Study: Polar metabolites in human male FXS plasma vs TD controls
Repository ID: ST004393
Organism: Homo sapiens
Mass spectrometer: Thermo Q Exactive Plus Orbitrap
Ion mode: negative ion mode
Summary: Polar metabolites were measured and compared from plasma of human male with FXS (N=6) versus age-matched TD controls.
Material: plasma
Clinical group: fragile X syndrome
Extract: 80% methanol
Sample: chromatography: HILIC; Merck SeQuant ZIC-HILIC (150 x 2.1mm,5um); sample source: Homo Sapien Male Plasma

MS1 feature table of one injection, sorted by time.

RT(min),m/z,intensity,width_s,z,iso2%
3.06,195.905,1.4e5,137,-,-
3.06,97.065,1.3e5,26,-,-
3.06,190.054,1.1e5,23,-,-
3.06,144.045,8.9e4,23,-,-
3.08,240.979,1.1e5,49,-,-
3.08,132.867,7.7e4,12,-,-
3.10,516.014,1.2e5,14,-,-
3.10,99.044,8.9e4,56,-,-
3.10,220.101,8.8e4,17,-,-
3.10,206.045,8.0e4,10,-,-
3.10,218.104,7.5e4,10,-,-
3.13,194.905,7.2e5,141,-,-
3.13,120.065,4.7e5,135,-,-
3.13,188.035,1.1e5,20,-,-
3.13,178.073,7.7e4,6,-,-
3.13,153.066,7.3e4,23,-,-
3.13,138.055,7.1e4,17,-,-
3.13,197.083,6.8e4,9,-,-
3.13,156.066,6.7e4,29,-,-
3.15,79.956,2.5e5,29,-,-
3.15,119.034,1.2e5,115,-,-
3.15,126.055,9.0e4,14,-,-
3.15,155.107,7.0e4,6,-,-
3.18,129.038,9.0e4,35,-,-
3.18,197.093,6.5e4,19,-,-
3.20,86.939,2.3e5,13,-,-
3.20,118.058,9.7e4,13,-,-
3.20,123.901,8.6e4,40,-,-
3.22,130.929,5.8e5,14,-,-
3.22,243.077,8.3e4,24,-,-
3.22,359.081,8.0e4,17,-,-
3.22,153.066,7.6e4,14,-,-
3.22,194.056,7.2e4,7,-,-
3.22,164.071,6.7e4,14,-,-
3.25,104.024,1.5e5,14,-,-
3.25,84.019,1.2e5,6,-,-
3.25,84.027,1.2e5,47,-,-
3.25,143.070,1.1e5,63,-,-
3.25,94.040,1.0e5,14,-,-
3.25,90.970,8.5e4,42,-,-
3.25,123.030,7.9e4,14,-,-
3.25,126.030,7.9e4,9,-,-
3.25,154.061,7.7e4,6,-,-
3.25,123.066,7.6e4,9,-,-
3.25,141.029,7.6e4,14,-,-
3.25,126.027,6.4e4,12,-,-
3.27,188.002,4.0e5,12,-,-
3.27,107.036,1.6e5,12,-,-
3.27,136.990,8.4e4,30,-,-
3.27,155.045,7.4e4,19,-,-
3.27,145.061,6.6e4,14,-,-
3.30,116.927,7.6e5,138,-,-
3.30,255.160,2.1e5,28,1,-
3.30,238.108,1.9e5,102,-,-
3.30,149.986,1.3e5,17,-,-
3.30,264.107,1.3e5,32,-,-
3.30,116.049,9.1e4,11,-,-
3.30,150.041,6.6e4,13,-,-
3.32,233.012,7.2e4,10,-,-
3.32,127.039,6.7e4,24,-,-
3.34,218.996,8.7e4,9,-,-
3.34,165.066,8.0e4,10,-,-
3.37,202.050,3.4e5,14,-,-
3.37,176.038,3.0e5,19,-,-
3.37,541.266,2.2e5,39,1,-
3.37,170.081,8.7e4,14,-,-
3.37,266.152,6.8e4,58,-,-
3.39,151.050,7.5e5,17,1,-
3.39,95.979,5.6e5,63,-,-
3.42,199.018,1.3e5,14,-,-
3.42,331.061,7.9e4,12,1,-
3.42,175.025,7.5e4,35,-,-
3.42,134.972,7.2e4,10,-,-
3.42,121.059,7.1e4,7,-,-
3.44,297.153,4.5e5,155,-,-
3.44,220.976,1.2e5,12,-,-
3.46,144.066,1.0e5,117,-,-
3.46,239.092,8.9e4,35,-,-
3.46,213.005,7.5e4,9,-,-
3.46,103.998,7.2e4,24,-,-
3.49,119.049,1.6e5,14,-,-
3.49,94.976,8.0e4,12,-,-
3.49,107.060,8.0e4,7,-,-
3.49,265.148,3.3e5,155,-,-
3.51,79.029,1.3e5,16,-,-
3.54,162.066,7.8e5,26,-,-
3.54,172.062,7.4e5,23,-,-
3.54,114.018,7.0e5,16,-,-
3.54,198.078,6.9e5,23,-,-
3.54,95.024,6.8e5,10,-,-
3.54,137.035,6.8e5,75,-,-
3.54,146.071,6.7e5,56,-,-
3.54,177.077,6.1e5,10,-,-
3.54,213.089,5.7e5,20,-,-
3.54,173.046,5.6e5,29,-,-
3.54,160.051,5.4e5,10,-,-
3.54,146.035,5.2e5,27,-,-
3.54,116.024,5.2e5,9,-,-
3.54,108.055,5.1e5,10,-,-
3.54,94.003,5.0e5,7,-,-
3.54,158.046,4.9e5,9,-,-
3.54,133.040,4.8e5,26,-,-
3.54,184.062,4.8e5,9,-,-
3.54,108.038,4.7e5,26,-,-
3.54,183.066,4.3e5,26,-,-
3.54,96.055,4.2e5,17,-,-
3.54,214.073,4.1e5,14,-,-
3.54,76.003,4.1e5,9,-,-
3.54,225.089,3.9e5,16,-,-
3.54,123.019,3.8e5,19,-,-
3.54,134.071,3.8e5,26,-,-
3.54,96.008,3.6e5,36,-,-
3.54,97.039,3.6e5,10,-,-
3.54,165.077,3.5e5,17,-,-
3.54,161.082,3.4e5,10,-,-
3.54,200.094,3.4e5,13,-,-
3.54,89.013,3.4e5,13,-,-
3.54,120.019,3.3e5,12,-,-
3.54,138.030,3.3e5,10,-,-
3.54,132.019,3.2e5,16,-,-
3.54,158.071,3.0e5,22,-,-
3.54,147.030,2.9e5,7,-,-
3.54,159.029,2.9e5,258,-,-
3.54,129.029,2.7e5,13,-,-
3.54,115.014,2.6e5,6,-,-
3.54,98.035,2.6e5,9,-,-
3.54,142.040,2.5e5,9,-,-
3.54,140.045,2.4e5,9,-,-
3.54,148.062,2.4e5,12,-,-
3.54,155.035,2.2e5,14,-,-
3.54,243.100,2.0e5,6,-,-
3.54,162.030,2.0e5,23,-,-
3.54,188.093,2.0e5,13,-,-
3.54,148.014,2.0e5,254,-,-
3.54,205.073,2.0e5,10,-,-
3.54,115.050,1.9e5,10,-,-
3.54,230.105,1.8e5,6,-,-
3.54,229.084,1.7e5,6,-,-
3.54,242.105,1.7e5,3,-,-
3.54,72.992,1.6e5,17,-,-
3.54,170.046,1.6e5,14,-,-
3.54,182.046,1.6e5,7,-,-
3.54,144.019,1.6e5,6,-,-
3.54,223.073,1.6e5,9,-,-
3.54,141.066,1.5e5,40,-,-
3.54,217.073,1.5e5,29,-,-
3.54,149.035,1.5e5,62,-,-
3.54,172.070,1.5e5,13,-,-
3.54,115.029,1.4e5,24,-,-
3.54,154.061,1.4e5,6,-,-
3.54,227.104,1.4e5,40,-,-
3.54,137.071,1.4e5,46,-,-
3.54,201.089,1.3e5,22,-,-
3.54,218.068,1.3e5,10,-,-
3.54,117.045,1.3e5,23,-,-
3.54,137.046,1.3e5,10,-,-
3.54,197.083,1.2e5,14,-,-
3.54,218.104,1.2e5,20,-,-
3.54,84.019,1.2e5,9,-,-
3.54,155.045,1.1e5,23,-,-
3.54,189.041,1.1e5,19,-,-
3.54,193.050,1.1e5,24,-,-
3.54,181.050,1.1e5,19,-,-
3.54,149.054,1.1e5,17,-,-
3.54,96.044,1.1e5,46,-,-
3.54,195.066,1.1e5,35,-,-
3.54,187.098,1.0e5,6,-,-
3.54,207.088,1.0e5,10,-,-
3.54,219.088,1.0e5,16,-,-
3.54,190.062,1.0e5,7,-,-
3.54,165.066,9.9e4,16,-,-
3.54,294.112,9.4e4,43,-,-
3.54,149.082,9.2e4,9,-,-
3.54,149.071,9.0e4,22,-,-
3.54,246.099,8.5e4,9,-,-
3.54,112.003,8.3e4,10,-,-
3.54,226.109,8.2e4,43,-,-
3.54,139.003,7.8e4,22,-,-
3.54,216.052,7.5e4,7,-,-
3.54,226.084,7.4e4,7,-,-
3.54,214.109,7.2e4,6,-,-
3.54,254.105,7.0e4,16,-,-
3.54,139.061,6.7e4,7,-,-
3.54,238.085,6.7e4,4,-,-
3.54,201.041,6.4e4,7,-,-
3.54,231.088,6.4e4,16,-,-
3.56,93.045,1.5e5,20,-,-
3.58,154.086,8.4e4,71,-,-
3.61,227.997,2.3e5,12,1,-
3.61,203.001,1.6e5,12,-,-
3.61,203.997,1.5e5,12,-,-
3.61,222.991,7.6e4,9,-,-
3.61,174.961,7.3e4,19,-,-
3.61,148.039,7.1e4,14,-,-
3.63,145.025,1.2e5,14,-,-
3.63,138.055,1.0e5,26,-,-
3.63,126.055,1.0e5,65,-,-
3.63,134.972,8.3e4,10,-,-
3.66,133.991,5.0e5,16,-,-
3.66,87.044,3.4e5,78,-,-
